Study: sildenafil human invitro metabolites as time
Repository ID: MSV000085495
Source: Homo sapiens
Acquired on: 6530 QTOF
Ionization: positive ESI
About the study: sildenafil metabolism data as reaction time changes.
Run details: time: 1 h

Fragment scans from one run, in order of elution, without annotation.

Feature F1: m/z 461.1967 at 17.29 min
166.099 5
254.079 12
255.120 15
256.105 4
282.108 10
283.118 100
284.121 25
285.133 6
299.115 18
311.149 17
312.156 18
377.125 5

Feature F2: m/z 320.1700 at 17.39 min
100.049 100
101.047 9
110.057 16
111.001 14
111.035 5
118.920 24
118.986 5
125.047 10
126.029 5
151.033 16
159.899 10
160.897 5
166.921 11
171.126 5
171.156 8
184.076 17
188.927 7
191.088 28
199.000 5
202.911 67
204.908 8
204.953 5
206.157 7
214.872 7
216.104 13
221.031 5
289.832 5
294.024 5

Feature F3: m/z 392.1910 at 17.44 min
100.046 100
109.056 17
109.079 7
119.031 6
136.058 14
142.957 33
143.019 4
150.056 45
190.956 4
197.046 8
212.911 15
212.961 5
214.859 18
219.054 9
230.215 5
230.898 21
232.863 18
232.905 5
257.084 5
267.014 6
282.880 5
292.146 5
304.085 10
312.159 6

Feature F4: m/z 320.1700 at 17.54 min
100.046 95
100.111 25
100.985 22
101.022 24
101.059 11
102.080 12
106.063 58
109.059 19
111.890 39
111.943 11
113.022 10
121.949 29
122.084 5
125.044 36
127.863 29
129.073 34
131.909 22
131.940 6
134.916 20
148.843 8
155.003 35
175.198 5
181.113 6
202.906 100
217.744 15
220.912 35
221.165 8

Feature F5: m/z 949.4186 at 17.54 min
100.099 8
475.211 100
476.212 24
477.209 12

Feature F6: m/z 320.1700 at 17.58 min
100.047 98
101.051 24
101.078 7
102.053 10
107.004 23
113.904 6
125.055 100
125.887 11
129.899 13
139.076 5
140.953 5
142.035 4
187.020 17
187.085 6
197.959 14
202.904 14

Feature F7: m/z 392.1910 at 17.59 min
100.050 100
109.028 19
117.055 7
119.859 9
136.061 32
142.910 5
143.075 5
150.052 9
166.078 8
172.857 12
174.096 12
175.069 18
198.856 10
213.871 8
216.903 7
233.905 7
249.867 8
260.821 12
292.844 26
298.930 10
304.783 13
312.802 17

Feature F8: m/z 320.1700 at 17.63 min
100.047 100
100.989 5
101.055 7
109.104 5
120.987 7
125.060 18
126.054 12
134.883 8
144.904 5
162.016 7
172.098 7
183.913 17
202.903 13
221.964 5

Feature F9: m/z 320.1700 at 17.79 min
100.046 100
101.052 53
109.102 20
109.146 8
122.941 13
125.063 8
130.064 13
140.971 10
142.957 20
151.889 15
154.973 20
155.079 35
166.156 8
173.898 14
180.078 16
182.909 32
186.121 12
188.938 64
198.932 11
201.118 9
202.892 33
215.857 29
229.851 7
244.175 28
256.837 12
275.901 7
308.987 9
318.662 18

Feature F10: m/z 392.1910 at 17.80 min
100.046 100
103.126 8
120.051 5
121.091 5
124.073 16
136.069 13
150.056 14
150.088 5
151.091 5
160.992 18
161.029 4
162.896 6
172.009 4
173.166 5
199.999 4
206.975 7
212.854 36
216.890 7
232.865 22
258.854 10
264.175 10
276.871 9
320.844 10
327.315 6

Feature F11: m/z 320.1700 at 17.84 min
100.049 100
100.932 9
100.955 8
100.978 7
110.904 7
112.968 33
118.904 6
133.039 68
158.934 12
168.899 25
175.826 7
202.918 30
215.862 19
270.885 7
272.206 7
273.844 15
287.939 37
316.682 6

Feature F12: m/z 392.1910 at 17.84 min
100.048 65
101.049 9
107.038 26
107.072 11
113.908 16
118.922 100
120.083 16
125.080 31
136.064 74
137.070 22
144.903 26
151.078 60
152.892 10
153.916 38
158.060 20
162.987 28
174.981 12
175.032 29
175.064 10
180.874 14
211.109 32
214.856 36
263.167 12
268.210 13
282.874 16
288.800 8
291.808 20
346.769 9

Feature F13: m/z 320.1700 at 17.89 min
100.011 13
100.047 100
100.089 5
101.047 36
107.004 11
107.082 13
118.921 6
128.867 11
130.088 6
130.955 8
145.840 10
148.109 21
152.905 25
154.041 11
159.895 15
166.866 4
176.884 5
202.913 30
205.090 4
212.855 16
260.859 13
262.899 12
318.003 5

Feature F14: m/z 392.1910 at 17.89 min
100.009 5
100.047 100
123.056 18
123.083 10
125.056 4
129.020 14
130.037 8
136.059 41
143.045 5
155.029 14
167.028 8
182.089 5
183.111 5
187.082 26
187.164 5
195.114 5
202.060 21
216.892 10
246.931 18
258.880 11
270.810 4
285.793 7
292.841 5

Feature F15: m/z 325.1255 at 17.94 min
110.995 24
122.838 7
124.072 11
150.881 7
171.868 23
172.985 7
188.143 6
192.882 18
202.909 100
220.874 13
223.866 34
253.090 13
253.808 7
256.826 8
260.858 21
315.247 7
319.110 8

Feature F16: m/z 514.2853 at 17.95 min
100.049 100
100.128 6
117.059 19
135.908 8
136.063 43
136.148 7
165.058 43
169.066 18
172.001 24
172.044 11
192.058 58
199.094 34
204.830 5
205.112 6
207.122 6
215.122 19
220.129 22
281.088 35
309.047 7
358.774 25
391.779 22
405.921 6
474.006 8
500.924 5
505.010 5

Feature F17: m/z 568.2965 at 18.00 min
100.048 100
100.859 10
125.060 58
136.055 40
158.997 16
159.065 8
165.052 20
167.127 13
173.139 8
192.099 17
192.143 13
216.103 33
297.135 90
312.140 99
334.952 25
336.813 31
346.135 8
377.000 14
377.130 74
393.005 9
394.028 33
395.003 25
420.712 36
439.031 8
442.125 28
447.768 11
462.876 15
487.870 17

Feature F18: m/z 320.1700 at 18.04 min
100.046 100
101.024 10
101.047 10
111.976 17
113.902 16
123.969 6
125.056 44
125.111 5
130.988 15
136.074 26
144.943 5
146.931 16
147.010 5
149.096 8
161.897 6
182.897 26
190.845 5
202.913 37
214.853 17
218.861 24
220.920 15
226.739 7
232.862 14
240.865 9

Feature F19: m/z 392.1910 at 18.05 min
100.047 69
101.013 6
103.049 15
115.020 5
118.914 32
136.060 100
136.122 5
140.028 26
150.054 7
152.983 5
153.924 8
165.016 29
174.116 4
195.065 24
198.885 28
202.899 7
242.872 14
246.887 12
255.781 11
258.873 12
280.206 6
285.017 5
286.804 26
294.854 6
335.011 6
343.996 13

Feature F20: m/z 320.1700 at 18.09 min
100.047 100
101.048 39
105.001 14
105.039 5
124.988 19
125.055 9
125.078 4
128.946 19
140.908 25
146.034 14
146.089 6
148.899 7
152.900 14
155.022 38
155.094 6
173.901 11
175.015 6
184.949 9
190.878 15
200.924 20
200.973 6
202.896 14
204.014 6
212.865 6
212.903 7
223.938 10
256.818 15
274.017 5

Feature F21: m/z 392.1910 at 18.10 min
100.047 100
101.046 15
124.042 12
125.054 5
128.056 4
150.049 12
150.923 6
157.062 9
157.085 6
159.981 18
172.937 8
176.074 13
198.887 7
202.892 6
212.870 10
217.933 15
247.823 9
250.082 5
254.054 6
321.173 4

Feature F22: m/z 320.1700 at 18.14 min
100.045 100
100.088 25
101.042 26
107.078 38
113.004 9
120.044 10
120.076 22
132.969 24
137.125 7
140.916 11
144.918 34
152.903 39
152.941 15
152.964 6
153.006 8
156.100 18
156.143 8
167.052 10
182.905 18
192.963 6
215.846 11
220.914 21
221.177 13
231.206 7
241.209 7
277.797 7

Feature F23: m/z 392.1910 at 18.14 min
100.049 100
101.045 21
103.082 8
136.055 11
161.058 25
164.046 5
198.898 17
202.907 12
216.036 11
222.142 12
228.019 12
253.053 8
254.848 4
284.048 13
287.815 28
288.833 24
300.877 10
339.012 9
339.053 5
366.763 14
375.165 6
387.973 16

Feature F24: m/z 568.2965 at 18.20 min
100.045 100
104.105 32
125.056 21
158.992 36
171.057 17
175.099 11
183.058 21
194.153 12
203.067 34
263.177 15
264.823 17
270.154 13
280.107 14
312.147 35
315.092 19
360.019 12
375.092 13
377.020 28
385.139 23
392.943 12
393.001 25
394.025 20
406.009 36
408.748 72
469.127 11
473.204 24
490.736 56
510.182 10

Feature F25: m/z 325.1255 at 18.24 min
104.045 15
107.063 12
114.950 12
116.971 21
125.011 20
132.967 7
136.924 7
140.958 14
142.066 29
144.949 4
151.912 21
187.875 9
190.085 14
202.906 100
203.011 5
207.163 4
220.910 19
254.082 9
254.121 7
265.260 10

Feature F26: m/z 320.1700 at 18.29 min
100.007 12
100.048 100
100.134 5
102.852 8
111.030 7
121.102 16
144.011 23
160.916 8
182.912 7
198.888 14
203.017 4
205.850 7
214.862 7
231.857 18
247.794 7
248.073 6
256.816 6
300.733 7

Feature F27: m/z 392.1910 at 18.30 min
100.048 100
101.043 43
101.076 9
102.929 14
106.061 12
107.971 9
123.064 5
126.970 14
136.063 11
136.873 38
140.926 14
150.049 42
159.107 7
163.827 9
176.039 40
186.940 59
198.885 26
216.887 11
216.930 6
232.870 58
252.835 6
259.179 13
266.879 11
293.677 5
294.901 6
304.822 7
357.966 7
382.011 6

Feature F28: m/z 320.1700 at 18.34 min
100.047 100
101.053 5
119.034 9
125.064 6
139.073 15
143.081 21
159.888 4
202.907 34
218.068 17
277.100 4

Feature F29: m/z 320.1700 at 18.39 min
100.049 100
101.053 15
120.952 12
123.008 5
125.061 11
168.915 14
177.044 7
182.912 4
190.868 9
202.907 54
202.977 5
210.830 8

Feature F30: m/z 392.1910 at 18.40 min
100.047 100
100.108 5
119.086 7
134.063 4
136.066 16
136.936 15
140.922 7
143.093 12
151.053 17
169.048 24
169.087 5
173.045 6
200.927 9
232.858 16
253.974 27
269.818 5
276.844 8
289.865 8
290.115 6
292.841 6
303.774 5
314.794 9
321.782 6

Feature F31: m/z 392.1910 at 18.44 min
100.047 100
101.059 13
106.047 33
108.046 6
115.007 20
115.051 5
119.036 8
123.983 20
136.063 7
143.083 37
150.048 23
160.899 9
171.071 7
184.895 12
212.918 22
229.874 28
232.871 33
247.847 5
257.012 10
258.851 6
269.805 12
273.177 17
274.827 9
286.780 8
288.821 7
291.179 12
291.220 19
335.188 8

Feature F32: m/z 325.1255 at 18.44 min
105.068 45
111.076 51
114.140 6
122.961 34
136.936 8
157.055 4
160.910 11
162.933 8
172.857 10
182.006 8
182.100 4
184.899 31
191.089 5
192.939 4
194.884 5
196.896 5
202.908 100
206.049 10
206.934 18
220.955 6
222.225 4
246.077 12
260.250 4
276.841 29
288.692 6
323.057 31
323.173 4

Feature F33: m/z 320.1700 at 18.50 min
100.048 100
104.949 11
114.992 5
125.060 18
128.992 14
131.069 34
133.068 30
133.127 5
136.057 10
142.075 43
143.974 19
144.029 4
146.911 12
150.007 23
152.900 29
169.098 20
170.075 5
174.846 16
177.938 8
182.882 28
190.838 5
202.900 13
220.916 34
221.016 5
273.110 35
288.985 5
297.829 5
299.105 5

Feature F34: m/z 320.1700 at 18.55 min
100.046 100
101.007 5
105.073 16
116.946 5
123.078 8
125.056 5
127.003 5
144.085 35
144.120 9
158.976 6
160.872 5
175.872 14
178.071 41
183.910 48
183.960 7
184.891 9
192.205 5
194.924 8
197.857 12
204.044 7
214.058 5
220.934 9
224.075 20
224.107 17
224.828 12
225.113 15
256.871 54
298.857 6

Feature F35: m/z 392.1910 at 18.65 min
100.049 100
100.943 8
108.044 22
108.086 7
119.035 31
136.063 81
137.931 10
150.054 7
156.908 28
158.096 5
160.160 13
165.098 14
203.066 13
207.108 34
207.147 8
218.018 16
220.860 36
221.060 28
240.801 12
244.000 5
255.111 12
258.850 17
303.772 40
320.841 6
324.291 6
324.886 23
378.066 7
387.348 5

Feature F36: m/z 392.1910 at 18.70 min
100.046 100
100.947 5
109.044 12
119.085 5
133.061 13
136.057 40
150.052 20
198.880 14
212.883 7
215.863 5
217.938 11
292.843 11
358.828 5

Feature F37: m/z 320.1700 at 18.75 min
100.047 100
100.117 4
100.927 23
106.996 5
119.033 22
123.106 11
125.062 53
126.062 9
141.162 4
178.905 38
181.081 4
200.919 18
202.898 39
214.847 8
214.871 7
229.002 6
233.952 4
247.761 5
266.793 32
270.097 27

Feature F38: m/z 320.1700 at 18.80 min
100.046 100
113.965 20
136.064 47
136.965 4
140.979 6
141.096 5
143.088 4
145.104 11
165.866 14
167.020 5
186.906 10
202.903 30
202.965 5
220.917 22
316.016 8

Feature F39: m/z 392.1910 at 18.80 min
100.044 28
100.089 12
108.035 6
109.044 21
123.953 41
136.057 100
149.030 7
157.095 43
163.105 29
169.062 41
169.930 12
171.115 13
173.132 32
174.948 7
175.864 43
175.904 13
196.120 43
205.062 33
216.869 8
232.877 7
236.131 6
258.858 12
282.881 20
290.779 6
298.920 13
301.926 22
303.776 6
349.013 8

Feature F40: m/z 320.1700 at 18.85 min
100.048 100
100.993 17
101.056 24
101.084 9
140.864 5
144.910 17
153.905 10
163.189 5
171.067 4
189.042 10
202.913 29
205.010 4
223.961 8

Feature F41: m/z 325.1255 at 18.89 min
104.934 18
104.968 4
105.066 24
108.959 9
113.024 23
116.049 19
117.061 13
128.881 16
136.062 5
150.914 27
155.088 23
160.907 9
161.054 19
162.897 7
162.947 4
164.956 5
181.127 5
187.890 5
192.879 16
220.914 100
264.874 16
295.877 4
314.119 28
321.005 5

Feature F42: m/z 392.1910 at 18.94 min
100.042 82
100.089 11
101.049 48
101.868 7
107.089 37
108.050 21
115.051 60
125.063 7
135.083 12
136.057 100
136.922 35
154.905 31
164.090 8
169.891 33
172.864 6
177.000 6
179.069 28
179.092 15
202.904 48
208.120 18
215.858 46
216.057 9
236.098 10
242.880 18
262.972 14
274.822 28
276.302 10
332.899 8

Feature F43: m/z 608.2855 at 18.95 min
118.086 100
119.088 13

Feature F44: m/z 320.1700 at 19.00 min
100.048 100
100.129 10
100.968 35
102.092 34
107.042 36
107.079 15
114.945 16
117.068 6
117.987 20
122.857 5
128.940 34
133.077 5
136.114 14
138.939 11
140.970 19
145.047 30
160.111 14
167.080 6
186.900 17
200.896 20
202.909 13
216.935 10
225.205 6
229.001 6
271.884 11
283.918 7
310.740 5
313.015 7

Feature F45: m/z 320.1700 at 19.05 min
100.045 100
100.966 27
101.018 5
109.104 9
112.037 80
113.914 11
140.916 34
143.009 32
161.955 5
168.931 20
171.077 11
184.898 13
197.129 5
202.909 6
315.843 8

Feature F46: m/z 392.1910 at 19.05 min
100.045 100
102.122 10
119.023 20
136.063 34
136.922 44
144.933 19
156.885 19
167.088 5
186.022 7
198.902 9
204.879 13
222.866 14
269.795 18
272.856 19

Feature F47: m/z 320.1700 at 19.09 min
100.048 100
112.073 11
120.960 9
125.059 33
152.907 19
172.858 27
172.926 5
184.078 29
202.901 29
244.890 5
271.158 5
303.901 8

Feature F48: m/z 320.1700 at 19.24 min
100.047 100
102.059 10
107.012 9
125.062 6
132.895 6
156.948 5
168.904 26
176.893 4
186.949 8
192.979 4
193.079 18
202.909 4
203.092 6
220.912 5
291.229 5

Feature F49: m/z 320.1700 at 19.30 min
100.045 100
104.051 25
108.043 12
110.022 15
125.059 29
134.909 14
138.034 10
146.091 8
168.925 5
169.056 4
190.862 4
198.904 11
210.967 8
225.025 6
244.877 5

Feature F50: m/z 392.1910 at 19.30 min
100.048 100
101.044 14
109.051 6
136.058 20
150.058 10
152.073 6
183.928 7
198.895 26
214.856 9
228.911 12
244.101 18
244.185 4
247.985 8
251.033 9
260.132 6
268.902 7
272.882 5
276.832 7
287.095 8
290.854 5
296.152 6
320.830 10

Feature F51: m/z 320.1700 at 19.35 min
100.046 100
101.062 28
103.062 9
103.956 26
109.098 30
109.127 9
119.079 7
125.051 34
126.101 5
131.113 4
132.860 4
136.928 9
148.834 30
152.904 13
171.065 19
173.098 7
175.192 10
189.104 26
200.882 26
202.913 28
202.946 10
222.054 12
226.039 9
257.172 8
261.778 10
